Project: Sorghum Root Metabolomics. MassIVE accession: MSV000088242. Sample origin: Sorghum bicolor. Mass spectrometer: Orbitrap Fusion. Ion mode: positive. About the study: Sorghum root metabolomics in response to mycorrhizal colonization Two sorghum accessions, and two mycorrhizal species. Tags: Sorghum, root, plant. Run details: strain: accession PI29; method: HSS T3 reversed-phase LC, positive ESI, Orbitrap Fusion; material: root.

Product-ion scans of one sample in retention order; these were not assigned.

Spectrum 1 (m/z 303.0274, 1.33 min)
{"mass_to_charge": [233.010, 218.983, 190.988],
 "int": [38, 100, 33]}

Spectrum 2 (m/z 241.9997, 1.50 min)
{"mass_to_charge": [218.984, 190.989, 162.994, 153.009, 134.999],
 "int": [93, 100, 29, 12, 12]}

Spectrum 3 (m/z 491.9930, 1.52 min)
{"mass_to_charge": [445.987, 436.002, 418.975, 417.993, 389.996, 376.002, 373.950, 372.944, 354.935, 344.948, 332.006, 276.971, 258.964, 240.954, 218.985, 146.094, 108.967],
 "int": [100, 21, 18, 42, 7, 7, 6, 99, 10, 17, 57, 8, 42, 11, 9, 7, 6]}

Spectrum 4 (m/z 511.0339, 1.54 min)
{"mass_to_charge": [465.031, 441.016, 423.007, 419.018, 413.023, 395.014, 372.941, 355.031, 344.947, 338.988, 327.042, 301.071, 191.241, 164.113, 139.977, 100.088],
 "int": [9, 16, 100, 6, 10, 9, 8, 8, 10, 6, 5, 8, 6, 5, 4, 5]}

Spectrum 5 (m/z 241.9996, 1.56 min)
{"mass_to_charge": [218.983, 209.000, 190.988, 162.993, 153.009, 149.936, 134.999, 98.014, 88.897],
 "int": [97, 6, 100, 25, 16, 5, 8, 6, 5]}

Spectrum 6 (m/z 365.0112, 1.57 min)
{"mass_to_charge": [289.363, 253.054, 236.028, 235.043, 212.841, 128.025, 90.000],
 "int": [5, 100, 16, 14, 21, 5, 5]}

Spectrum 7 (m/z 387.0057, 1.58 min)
{"mass_to_charge": [258.912, 251.030, 235.056, 219.083, 213.074, 196.048],
 "int": [5, 38, 100, 11, 10, 9]}

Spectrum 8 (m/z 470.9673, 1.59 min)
{"mass_to_charge": [251.031, 235.057, 209.010],
 "int": [67, 100, 4]}

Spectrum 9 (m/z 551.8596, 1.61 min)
{"mass_to_charge": [269.944, 253.971, 231.988, 216.014],
 "int": [8, 10, 100, 22]}

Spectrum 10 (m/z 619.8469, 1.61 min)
{"mass_to_charge": [337.933, 321.958, 269.945, 253.970, 231.988, 216.014],
 "int": [5, 7, 8, 20, 100, 48]}

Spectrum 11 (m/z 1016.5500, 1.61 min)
{"mass_to_charge": [426.822, 358.833, 292.845, 290.847, 276.871, 274.873, 258.900, 251.031, 235.056, 223.025, 208.883, 206.885, 195.866, 190.912, 124.923, 122.924, 93.960, 86.012],
 "int": [7, 7, 26, 50, 13, 59, 5, 24, 8, 7, 25, 100, 4, 16, 10, 51, 5, 4]}

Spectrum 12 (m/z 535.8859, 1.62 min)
{"mass_to_charge": [269.946, 253.970, 231.988, 216.014],
 "int": [5, 12, 100, 70]}

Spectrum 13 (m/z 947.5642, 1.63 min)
{"mass_to_charge": [292.934, 292.846, 290.847, 276.872, 274.873, 251.030, 208.972, 208.884, 206.886, 190.911, 124.922, 122.924],
 "int": [8, 20, 48, 7, 29, 15, 30, 31, 100, 7, 9, 52]}

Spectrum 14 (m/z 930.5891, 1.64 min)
{"mass_to_charge": [561.323, 378.983, 363.009, 344.998, 290.847, 274.873, 251.031, 222.988, 210.970, 209.975, 208.972, 206.886, 192.998, 190.911, 122.924],
 "int": [4, 7, 7, 6, 12, 13, 15, 8, 14, 6, 100, 40, 12, 5, 22]}

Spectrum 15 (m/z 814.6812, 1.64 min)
{"mass_to_charge": [400.960, 344.998, 292.934, 251.031, 246.926, 235.057, 231.989, 222.988, 210.970, 209.975, 208.972, 206.885, 192.998, 122.924],
 "int": [5, 8, 4, 11, 4, 4, 5, 15, 8, 5, 100, 10, 10, 9]}

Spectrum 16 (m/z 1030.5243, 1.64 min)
{"mass_to_charge": [416.938, 400.956, 378.981, 363.010, 344.999, 251.031, 246.929, 222.988, 210.970, 208.972, 192.998],
 "int": [5, 6, 6, 7, 10, 8, 6, 6, 17, 100, 12]}

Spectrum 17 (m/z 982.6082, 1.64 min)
{"mass_to_charge": [400.962, 378.982, 363.010, 344.998, 251.029, 246.927, 235.055, 222.987, 210.971, 209.974, 208.972, 192.999, 180.217],
 "int": [5, 7, 5, 11, 7, 5, 5, 8, 14, 5, 100, 14, 4]}

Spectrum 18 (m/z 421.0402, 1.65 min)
{"mass_to_charge": [251.030, 209.008, 208.972, 191.946, 190.961],
 "int": [94, 14, 100, 10, 4]}

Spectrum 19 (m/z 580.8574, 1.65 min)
{"mass_to_charge": [344.998, 329.024, 271.093, 241.031, 208.972, 192.998],
 "int": [100, 20, 7, 8, 56, 21]}

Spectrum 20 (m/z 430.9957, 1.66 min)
{"mass_to_charge": [346.996, 208.972, 192.998, 191.946, 177.024],
 "int": [4, 36, 100, 4, 7]}

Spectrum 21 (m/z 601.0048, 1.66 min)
{"mass_to_charge": [346.996, 344.999, 210.970, 208.972, 192.998, 177.024],
 "int": [8, 9, 9, 91, 100, 6]}

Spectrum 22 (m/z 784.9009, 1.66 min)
{"mass_to_charge": [363.009, 344.998, 222.988, 210.971, 208.972, 192.998],
 "int": [9, 5, 15, 9, 100, 33]}

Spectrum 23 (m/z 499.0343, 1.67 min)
{"mass_to_charge": [344.999, 329.025, 326.989, 311.013, 208.973, 192.999, 177.025],
 "int": [54, 73, 5, 5, 50, 100, 5]}

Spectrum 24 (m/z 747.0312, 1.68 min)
{"mass_to_charge": [252.973, 222.988, 210.971, 208.973, 192.999],
 "int": [4, 89, 5, 100, 11]}

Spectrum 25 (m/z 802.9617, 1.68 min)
{"mass_to_charge": [222.988, 210.971, 208.972, 207.014, 192.998],
 "int": [13, 9, 100, 4, 10]}

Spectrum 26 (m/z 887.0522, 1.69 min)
{"mass_to_charge": [363.009, 222.988, 210.970, 208.972, 207.014, 192.998],
 "int": [6, 30, 6, 100, 11, 28]}

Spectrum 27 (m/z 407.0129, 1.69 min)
{"mass_to_charge": [297.923, 222.988, 192.999, 192.941],
 "int": [4, 100, 5, 11]}

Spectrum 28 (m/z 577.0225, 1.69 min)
{"mass_to_charge": [252.973, 222.988, 208.972, 192.999, 192.941],
 "int": [5, 100, 48, 5, 5]}

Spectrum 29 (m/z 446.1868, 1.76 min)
{"mass_to_charge": [104.070, 87.044, 86.060],
 "int": [100, 30, 12]}

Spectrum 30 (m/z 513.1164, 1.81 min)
{"mass_to_charge": [211.100, 184.063, 159.147, 104.107, 92.075],
 "int": [5, 100, 5, 10, 5]}

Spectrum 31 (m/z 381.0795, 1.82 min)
{"mass_to_charge": [308.251, 252.144, 236.149, 130.097],
 "int": [5, 100, 19, 7]}

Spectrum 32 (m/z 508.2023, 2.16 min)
{"mass_to_charge": [335.757, 166.086, 131.049, 120.080],
 "int": [6, 93, 6, 100]}

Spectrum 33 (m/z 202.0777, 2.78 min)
{"mass_to_charge": [86.096],
 "int": [100]}

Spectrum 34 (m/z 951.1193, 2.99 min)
{"mass_to_charge": [492.139, 474.129, 456.120, 403.092, 362.076, 344.065],
 "int": [100, 23, 6, 11, 24, 6]}

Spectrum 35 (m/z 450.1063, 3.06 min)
{"mass_to_charge": [330.215, 271.026, 199.006, 173.516, 173.497, 173.489, 102.798, 101.142, 92.681, 80.705],
 "int": [8, 21, 100, 17, 10, 5, 6, 6, 5, 6]}

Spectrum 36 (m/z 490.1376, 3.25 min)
{"mass_to_charge": [177.055, 145.028],
 "int": [100, 11]}

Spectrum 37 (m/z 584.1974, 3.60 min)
{"mass_to_charge": [497.479, 173.518, 173.499, 166.086, 145.636, 129.673, 120.080],
 "int": [5, 15, 15, 100, 5, 5, 99]}

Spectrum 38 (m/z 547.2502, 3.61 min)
{"mass_to_charge": [220.118, 202.107, 184.097, 90.054],
 "int": [100, 23, 10, 13]}

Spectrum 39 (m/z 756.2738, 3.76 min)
{"mass_to_charge": [211.096, 181.086, 167.070, 149.059],
 "int": [100, 35, 29, 5]}

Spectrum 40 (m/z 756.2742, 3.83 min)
{"mass_to_charge": [211.096, 181.086, 167.070, 149.060],
 "int": [100, 37, 26, 4]}

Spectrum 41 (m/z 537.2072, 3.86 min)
{"mass_to_charge": [205.097, 188.071, 146.060],
 "int": [7, 100, 11]}

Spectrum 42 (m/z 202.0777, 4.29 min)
{"mass_to_charge": [202.076, 132.101, 86.096],
 "int": [5, 11, 100]}

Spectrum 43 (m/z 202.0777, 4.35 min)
{"mass_to_charge": [173.510, 132.101, 86.096],
 "int": [14, 15, 100]}

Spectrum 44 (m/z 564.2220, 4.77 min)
{"mass_to_charge": [270.079, 252.069, 198.022, 160.005, 133.097],
 "int": [47, 13, 100, 5, 5]}

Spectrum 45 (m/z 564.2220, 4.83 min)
{"mass_to_charge": [402.170, 384.160, 270.079, 252.069, 198.022, 160.006, 133.097],
 "int": [6, 6, 47, 15, 100, 5, 6]}

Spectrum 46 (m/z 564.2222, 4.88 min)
{"mass_to_charge": [402.170, 384.159, 270.079, 252.069, 198.022, 160.006, 133.097, 115.086],
 "int": [6, 6, 57, 11, 100, 5, 7, 5]}

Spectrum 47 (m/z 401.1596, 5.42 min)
{"mass_to_charge": [342.332, 316.091, 285.892, 198.021, 160.006, 114.037],
 "int": [5, 7, 5, 100, 20, 5]}

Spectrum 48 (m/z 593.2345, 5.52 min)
{"mass_to_charge": [269.082, 227.092, 205.097, 188.071, 155.070, 146.060],
 "int": [31, 13, 6, 100, 8, 10]}

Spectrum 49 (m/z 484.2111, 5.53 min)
{"mass_to_charge": [262.113, 245.085, 205.097, 188.070, 146.059, 123.080],
 "int": [4, 5, 6, 100, 16, 8]}

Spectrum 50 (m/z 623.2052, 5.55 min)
{"mass_to_charge": [299.092, 205.097, 188.070, 146.060],
 "int": [60, 7, 100, 11]}

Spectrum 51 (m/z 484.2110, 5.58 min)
{"mass_to_charge": [262.111, 245.084, 205.097, 188.070, 146.060, 123.080],
 "int": [6, 5, 8, 100, 10, 6]}

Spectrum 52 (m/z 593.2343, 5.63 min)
{"mass_to_charge": [285.075, 269.081, 227.091, 205.097, 188.070, 155.070, 146.060],
 "int": [5, 17, 11, 8, 100, 8, 10]}

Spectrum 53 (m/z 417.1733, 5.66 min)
{"mass_to_charge": [399.163, 255.120, 255.065, 237.109, 203.052, 191.104],
 "int": [22, 8, 25, 100, 5, 10]}

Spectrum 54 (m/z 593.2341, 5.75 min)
{"mass_to_charge": [269.081, 227.091, 205.097, 188.070, 155.070, 146.060],
 "int": [13, 12, 7, 100, 6, 11]}

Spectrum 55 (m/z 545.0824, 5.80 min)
{"mass_to_charge": [294.004, 277.001, 275.992, 258.993, 257.979, 253.986, 246.993, 235.976, 233.981, 215.971, 203.971, 199.976, 197.960, 190.033, 185.960, 173.961, 157.966, 123.044],
 "int": [14, 8, 100, 14, 6, 5, 42, 13, 15, 9, 5, 13, 6, 6, 8, 14, 6, 22]}

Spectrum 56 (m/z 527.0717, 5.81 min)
{"mass_to_charge": [378.025, 349.025, 311.992, 290.008, 289.000, 276.999, 276.024, 275.992, 271.999, 228.818, 209.961, 188.070, 123.043],
 "int": [23, 11, 9, 10, 5, 10, 8, 100, 5, 4, 5, 21, 8]}

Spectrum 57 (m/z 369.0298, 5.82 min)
{"mass_to_charge": [369.030, 321.008, 293.013, 285.009, 278.996, 266.998, 244.735, 242.998, 177.054, 145.028, 117.033],
 "int": [41, 14, 20, 5, 7, 23, 4, 15, 100, 54, 9]}

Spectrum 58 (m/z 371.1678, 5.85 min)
{"mass_to_charge": [371.168, 327.138, 225.074, 209.043, 167.070, 162.054, 153.136, 94.006],
 "int": [100, 5, 7, 16, 11, 4, 4, 4]}

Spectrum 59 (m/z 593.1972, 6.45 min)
{"mass_to_charge": [299.091, 269.080],
 "int": [100, 22]}

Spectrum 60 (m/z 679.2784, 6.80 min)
{"mass_to_charge": [517.224, 269.080],
 "int": [100, 12]}

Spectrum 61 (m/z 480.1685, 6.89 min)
{"mass_to_charge": [421.097, 395.096, 301.071, 249.075, 166.802, 157.097, 153.018, 149.060, 87.936, 85.028],
 "int": [5, 7, 16, 5, 5, 5, 100, 6, 4, 5]}

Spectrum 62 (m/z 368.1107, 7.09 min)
{"mass_to_charge": [177.054, 173.511, 148.522, 148.511, 145.028, 117.033],
 "int": [100, 10, 6, 5, 48, 12]}

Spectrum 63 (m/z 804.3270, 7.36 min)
{"mass_to_charge": [224.113, 209.080, 209.060, 193.086, 191.070, 181.085, 177.054, 149.059, 145.048, 139.865, 121.064],
 "int": [21, 100, 9, 9, 8, 90, 10, 40, 5, 5, 5]}

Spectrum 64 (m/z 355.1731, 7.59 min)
{"mass_to_charge": [355.173, 239.091, 228.256, 137.060, 111.927],
 "int": [100, 10, 6, 7, 6]}

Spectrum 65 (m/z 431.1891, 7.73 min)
{"mass_to_charge": [431.189, 269.134, 269.081, 173.092, 86.096],
 "int": [70, 8, 100, 9, 9]}

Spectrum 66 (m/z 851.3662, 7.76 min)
{"mass_to_charge": [437.180, 393.189, 203.052, 191.144, 173.132],
 "int": [41, 36, 100, 4, 4]}

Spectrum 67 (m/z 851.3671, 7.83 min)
{"mass_to_charge": [437.180, 393.190, 203.053, 191.143, 173.133],
 "int": [43, 41, 100, 4, 6]}

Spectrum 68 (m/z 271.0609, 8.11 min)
{"mass_to_charge": [271.060, 191.189, 181.031, 171.080, 114.971, 109.028],
 "int": [100, 4, 13, 3, 3, 4]}

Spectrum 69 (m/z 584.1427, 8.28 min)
{"mass_to_charge": [422.236, 422.087, 405.065, 387.053, 376.085, 359.058, 333.043, 315.032, 279.031, 273.021, 270.080, 253.052, 245.027, 233.027, 223.023, 181.031, 179.033, 153.018],
 "int": [23, 10, 31, 73, 14, 82, 43, 100, 7, 80, 11, 14, 27, 7, 9, 12, 42, 39]}

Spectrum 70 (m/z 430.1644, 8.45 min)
{"mass_to_charge": [252.069, 214.053, 198.022, 182.026, 160.006, 98.060],
 "int": [11, 6, 100, 6, 36, 6]}

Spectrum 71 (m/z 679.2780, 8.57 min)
{"mass_to_charge": [679.275, 642.756, 517.225, 274.799, 113.975],
 "int": [6, 5, 100, 5, 4]}

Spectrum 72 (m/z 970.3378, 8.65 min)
{"mass_to_charge": [420.074, 403.048, 375.053, 374.069, 359.058, 357.042, 333.042, 331.027, 316.003, 268.063, 248.037, 180.029],
 "int": [85, 6, 19, 9, 4, 21, 9, 100, 7, 4, 4, 6]}

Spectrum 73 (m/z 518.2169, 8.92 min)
{"mass_to_charge": [271.061, 215.069, 195.065, 187.075, 179.048, 165.055, 163.076, 162.022, 161.060, 153.054, 151.039, 137.060, 133.064, 131.049, 105.070],
 "int": [5, 5, 19, 13, 4, 13, 5, 4, 100, 4, 37, 5, 24, 14, 6]}

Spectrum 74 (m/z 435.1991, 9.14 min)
{"mass_to_charge": [274.111, 256.101, 238.091, 212.110, 194.100, 182.063, 138.037, 109.101],
 "int": [4, 10, 5, 26, 100, 9, 6, 7]}
